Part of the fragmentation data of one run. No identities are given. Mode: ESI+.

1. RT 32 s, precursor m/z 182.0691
(91.055,3) (97.967,7) (99.039,2) (113.961,4) (119.049,14)
(123.044,24) (124.052,4) (131.977,2) (136.076,99) (137.079,10)
(141.961,5) (147.042,13) (152.081,3) (159.967,7) (165.054,100)
(166.056,4) (176.966,2)

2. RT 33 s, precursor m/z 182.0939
(84.961,4) (91.058,4) (96.973,3) (97.970,7) (102.117,3)
(113.967,4) (114.961,3) (117.059,3) (118.064,2) (119.047,24)
(120.053,7) (121.060,3) (123.042,40) (124.047,4) (128.966,3)
(133.039,3) (136.075,100) (136.856,2) (137.075,8) (138.995,3)
(141.958,7) (147.043,8) (159.971,5) (163.812,2) (165.054,93)
(166.057,7) (166.819,3) (178.989,3)

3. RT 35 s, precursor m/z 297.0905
(102.036,20) (103.035,10) (106.998,87) (117.076,6) (120.012,6)
(131.016,14) (135.119,7) (148.043,30) (149.046,7) (150.059,6)
(165.001,7) (176.929,8) (180.014,100) (181.010,15) (182.010,9)
(182.038,5) (183.168,6) (207.141,6) (225.040,5) (228.940,6)
(246.025,5) (255.126,7) (271.004,10) (273.113,5) (285.885,5)

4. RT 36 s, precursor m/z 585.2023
(185.079,11) (187.092,4) (206.874,5) (213.121,7) (256.052,5)
(292.081,7) (317.075,8) (318.071,6) (348.910,4) (348.953,8)
(350.046,6) (381.957,5) (394.071,6) (416.067,4) (422.886,7)
(438.044,7) (447.754,5) (451.240,5) (451.902,5) (459.005,4)
(475.999,4) (493.866,5) (498.002,5) (585.199,100)

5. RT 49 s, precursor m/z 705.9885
(83.059,8) (86.099,17) (143.073,7) (186.034,5) (303.184,7)
(361.177,17) (392.960,10) (429.920,9) (443.953,7) (445.006,9)
(453.928,8) (457.806,8) (459.061,8) (519.014,8) (520.003,9)
(525.456,6) (530.205,10) (582.023,10) (582.520,6) (602.028,17)
(613.052,10) (622.020,8) (644.010,100) (644.999,13) (645.038,5)
(646.006,15) (648.084,10) (677.973,6) (693.009,8) (699.028,5)
(705.981,42)

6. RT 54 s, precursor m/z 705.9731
(84.959,6) (86.096,7) (87.095,12) (145.053,7) (185.952,7)
(289.942,6) (327.106,6) (331.959,7) (336.095,5) (341.046,6)
(353.228,7) (371.696,6) (413.971,7) (424.050,6) (439.925,9)
(472.826,5) (487.965,10) (502.659,7) (504.972,5) (515.947,5)
(523.034,8) (524.610,8) (539.971,8) (622.020,10) (642.807,6)
(643.926,6) (644.007,100) (645.012,16) (677.907,5) (698.038,5)
(705.973,37)

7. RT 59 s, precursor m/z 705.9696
(192.005,11) (223.059,7) (286.993,5) (307.957,7) (331.062,5)
(332.836,6) (339.248,9) (373.959,9) (380.891,5) (394.063,8)
(396.791,8) (422.977,9) (455.985,12) (476.754,7) (482.012,10)
(513.057,7) (538.019,6) (560.685,6) (569.014,6) (577.923,9)
(586.838,6) (586.902,6) (602.026,8) (632.786,6) (644.009,100)
(645.021,11) (697.518,5) (705.973,19)

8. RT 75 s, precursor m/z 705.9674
(84.076,5) (86.095,4) (200.059,5) (225.928,5) (270.917,4)
(366.860,4) (369.771,4) (383.915,4) (401.175,6) (406.767,4)
(414.971,4) (421.867,5) (452.523,4) (463.113,4) (493.933,4)
(494.653,5) (498.822,4) (517.960,6) (557.667,4) (558.865,6)
(560.671,4) (571.954,5) (582.043,6) (597.108,4) (602.031,9)
(602.918,4) (643.812,4) (643.945,13) (644.009,100) (645.011,10)
(646.027,6) (648.227,4) (655.013,4) (656.088,4) (685.860,4)
(705.978,40)

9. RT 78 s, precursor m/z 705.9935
(86.094,12) (228.976,6) (250.931,8) (257.874,6) (355.218,6)
(376.984,11) (410.985,7) (521.013,7) (548.976,5) (569.093,7)
(571.465,6) (583.020,6) (602.027,12) (622.030,19) (629.503,9)
(631.517,10) (644.013,100) (685.813,6) (686.828,7) (705.984,31)

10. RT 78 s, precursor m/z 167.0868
(103.053,3) (120.080,100) (121.085,14) (125.988,3) (131.051,4)
(149.059,5) (167.086,2)

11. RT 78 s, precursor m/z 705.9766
(84.959,6) (86.090,6) (140.066,6) (245.931,5) (249.142,10)
(309.108,7) (334.008,9) (414.222,8) (424.988,5) (469.021,5)
(555.912,13) (569.708,6) (583.017,5) (602.038,5) (603.001,6)
(604.035,9) (643.760,7) (643.947,7) (644.011,100) (645.018,20)
(685.967,13) (689.992,7) (705.983,21)

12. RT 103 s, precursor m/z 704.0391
(86.095,8) (86.911,5) (182.976,6) (330.996,4) (339.211,5)
(346.832,5) (473.927,5) (496.148,4) (528.067,7) (539.793,7)
(550.848,6) (582.068,6) (589.114,4) (602.024,14) (617.947,5)
(622.018,4) (639.993,4) (644.009,100) (645.022,6) (646.998,5)

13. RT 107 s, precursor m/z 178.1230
(84.956,6) (91.053,13) (128.952,5) (130.970,13) (132.080,6)
(148.989,7) (150.011,4) (158.956,5) (167.021,3) (169.939,6)
(178.124,100)

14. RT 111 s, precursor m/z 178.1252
(84.959,13) (102.969,6) (119.051,10) (131.999,7) (134.060,7)
(149.010,6) (154.944,7) (155.973,8) (166.984,4) (167.017,8)
(178.122,100)

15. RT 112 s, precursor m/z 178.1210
(91.053,8) (118.873,7) (119.027,6) (119.048,11) (143.094,6)
(153.006,6) (178.122,100)

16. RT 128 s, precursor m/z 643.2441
(90.972,5) (145.020,6) (160.038,11) (184.046,9) (234.991,7)
(239.036,13) (247.028,6) (262.163,6) (292.103,5) (293.058,6)
(300.073,5) (330.104,30) (336.051,5) (337.084,5) (388.036,6)
(423.146,5) (423.985,5) (433.996,8) (436.990,7) (448.185,5)
(481.187,8) (488.380,10) (492.156,7) (496.058,5) (510.972,6)
(518.621,7) (524.944,7) (533.121,6) (582.091,7) (583.196,5)
(597.739,7) (622.035,6) (640.255,5) (641.252,7) (641.498,9)
(643.245,100)

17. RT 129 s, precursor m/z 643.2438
(97.028,6) (168.061,10) (174.076,7) (177.116,9) (253.005,6)
(259.048,7) (262.136,6) (266.012,8) (277.091,8) (284.933,9)
(287.912,9) (309.997,13) (321.100,13) (330.104,23) (373.692,13)
(395.963,7) (463.179,6) (469.558,6) (485.025,9) (490.555,7)
(499.986,9) (510.167,7) (530.116,7) (543.588,9) (545.108,11)
(550.103,9) (584.220,7) (585.122,6) (600.070,6) (602.038,10)
(623.105,8) (625.253,8) (640.224,11) (641.445,10) (641.494,9)
(643.240,100)

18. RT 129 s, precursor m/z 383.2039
(81.069,4) (113.060,3) (116.069,10) (143.066,6) (158.092,4)
(169.104,4) (175.114,4) (181.098,4) (208.124,4) (223.119,5)
(240.142,10) (245.099,3) (248.066,5) (251.079,4) (252.111,5)
(252.134,7) (255.147,3) (265.045,4) (266.184,5) (268.137,10)
(272.943,5) (277.081,4) (277.185,3) (285.123,4) (286.149,5)
(297.144,3) (324.168,6) (332.109,3) (337.011,3) (343.214,3)
(363.158,3) (367.105,4) (372.946,5) (381.125,3) (381.362,4)
(383.205,100)

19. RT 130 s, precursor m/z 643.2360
(143.066,8) (162.051,8) (206.982,8) (211.933,9) (230.073,9)
(248.917,7) (264.973,7) (271.114,8) (280.115,10) (282.193,11)
(315.092,8) (330.104,22) (357.099,10) (362.920,10) (396.976,12)
(405.139,7) (412.914,11) (415.031,8) (423.152,8) (424.113,9)
(435.980,10) (443.063,9) (461.026,6) (464.072,8) (468.956,7)
(469.897,10) (477.971,10) (491.947,8) (496.563,7) (519.995,7)
(558.705,12) (639.276,6) (643.235,100)

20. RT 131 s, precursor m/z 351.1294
(86.100,7) (106.064,34) (107.074,4) (118.064,7) (120.084,7)
(132.045,6) (133.065,7) (148.074,26) (154.100,7) (174.064,4)
(176.026,6) (176.073,49) (193.074,9) (193.096,100) (194.098,23)
(196.912,6) (204.972,5) (219.067,5) (220.111,18) (222.016,4)
(227.191,5) (245.939,7) (253.138,6) (264.098,35) (265.094,11)
(287.928,6) (292.057,7) (292.091,33) (294.980,8) (312.058,5)
(315.001,5) (316.002,7) (318.994,4) (334.019,4) (335.279,5)
(339.110,6)

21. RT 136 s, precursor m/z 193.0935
(133.066,10) (139.983,9) (146.982,5) (148.079,5) (148.989,8)
(168.976,10) (169.973,4) (191.025,5) (193.094,100)

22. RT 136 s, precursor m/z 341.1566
(89.058,4) (92.017,3) (134.996,3) (135.056,4) (136.038,3)
(137.070,3) (147.094,4) (150.089,3) (153.068,3) (162.067,5)
(164.075,3) (166.940,4) (173.072,4) (177.081,6) (179.094,3)
(181.059,7) (191.021,3) (192.018,3) (192.075,13) (193.077,3)
(194.084,3) (205.064,3) (218.091,6) (220.072,6) (220.109,12)
(231.058,3) (236.104,6) (237.099,5) (240.107,12) (246.074,3)
(261.054,3) (264.095,27) (282.111,27) (306.363,3) (324.126,5)
(341.156,100)

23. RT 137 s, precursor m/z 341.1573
(135.054,9) (150.079,6) (153.063,4) (160.051,5) (164.047,5)
(172.951,4) (173.078,5) (181.060,21) (192.073,15) (205.073,14)
(206.037,3) (218.090,28) (218.139,4) (220.100,9) (221.095,3)
(227.075,4) (228.071,7) (236.103,20) (237.099,3) (238.081,10)
(245.080,4) (264.100,4) (265.099,5) (280.117,7) (282.111,38)
(283.113,7) (292.917,6) (296.067,7) (323.095,6) (325.125,4)
(336.416,6) (339.015,4) (339.061,4) (339.156,3) (341.156,100)

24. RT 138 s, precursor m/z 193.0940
(133.063,7) (135.040,2) (147.117,2) (147.959,2) (169.968,5)
(193.094,100)

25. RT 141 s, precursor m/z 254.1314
(87.044,4) (89.059,50) (90.066,4) (103.041,64) (104.041,6)
(107.064,6) (120.080,9) (121.082,20) (124.894,6) (131.074,11)
(133.085,63) (147.072,5) (147.108,6) (158.930,6) (173.037,5)
(177.111,21) (182.951,7) (189.072,6) (193.924,7) (207.117,10)
(208.123,5) (235.072,6) (235.106,5) (239.149,100)

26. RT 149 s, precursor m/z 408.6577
(105.979,3) (106.069,3) (110.065,3) (114.038,14) (115.050,5)
(126.057,3) (128.047,3) (130.085,8) (132.995,4) (142.170,3)
(150.092,3) (158.059,3) (160.042,100) (161.046,5) (170.095,3)
(175.096,4) (225.122,10) (236.114,5) (237.113,4) (241.093,3)
(255.130,5) (262.113,3) (273.143,5) (280.129,3) (291.149,4)
(333.090,4) (337.168,3) (337.202,5) (339.139,3) (339.218,3)
(346.048,3) (359.129,3) (379.011,3) (392.219,3) (398.680,4)
(399.654,5)

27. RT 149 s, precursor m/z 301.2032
(89.059,31) (133.085,33) (134.086,4) (177.111,13) (195.126,3)
(283.175,100) (284.179,14) (285.179,4)

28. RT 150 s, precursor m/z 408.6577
(106.061,2) (110.060,3) (114.035,9) (116.033,3) (127.040,2)
(160.042,100) (161.044,12) (162.039,8) (168.073,3) (179.118,3)
(180.097,3) (212.815,3) (220.115,4) (225.102,2) (225.126,10)
(226.127,3) (227.022,2) (228.127,2) (241.115,2) (255.139,5)
(273.128,2) (274.156,4) (278.018,2) (291.155,3) (292.088,4)
(301.050,2) (305.121,5) (319.132,2) (330.171,3) (333.087,3)
(348.184,3) (384.201,3) (389.097,2) (392.174,2) (401.677,3)
(406.173,3)

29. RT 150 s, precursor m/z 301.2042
(89.058,33) (133.085,29) (134.086,3) (177.113,16) (195.123,5)
(221.125,2) (239.156,3) (282.901,2) (283.175,100) (284.178,18)

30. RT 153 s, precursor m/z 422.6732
(85.061,6) (86.096,6) (114.035,20) (115.084,7) (120.009,5)
(135.963,6) (146.063,8) (148.114,8) (160.016,6) (160.042,100)
(172.043,6) (176.087,7) (202.101,8) (212.921,6) (213.077,6)
(217.062,6) (225.121,9) (229.195,6) (241.890,7) (250.942,9)
(261.061,6) (261.120,10) (273.146,19) (274.143,6) (275.141,11)
(289.093,6) (296.107,7) (311.062,6) (331.209,7) (348.172,5)
(349.007,7) (357.975,7) (366.188,7) (368.673,7) (391.052,8)
(410.190,5)

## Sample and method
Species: Homo sapiens
Acquired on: maXis impact HD
Sample: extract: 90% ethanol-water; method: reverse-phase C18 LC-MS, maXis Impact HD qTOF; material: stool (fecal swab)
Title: American Gut Phase 1 - Metabolomics
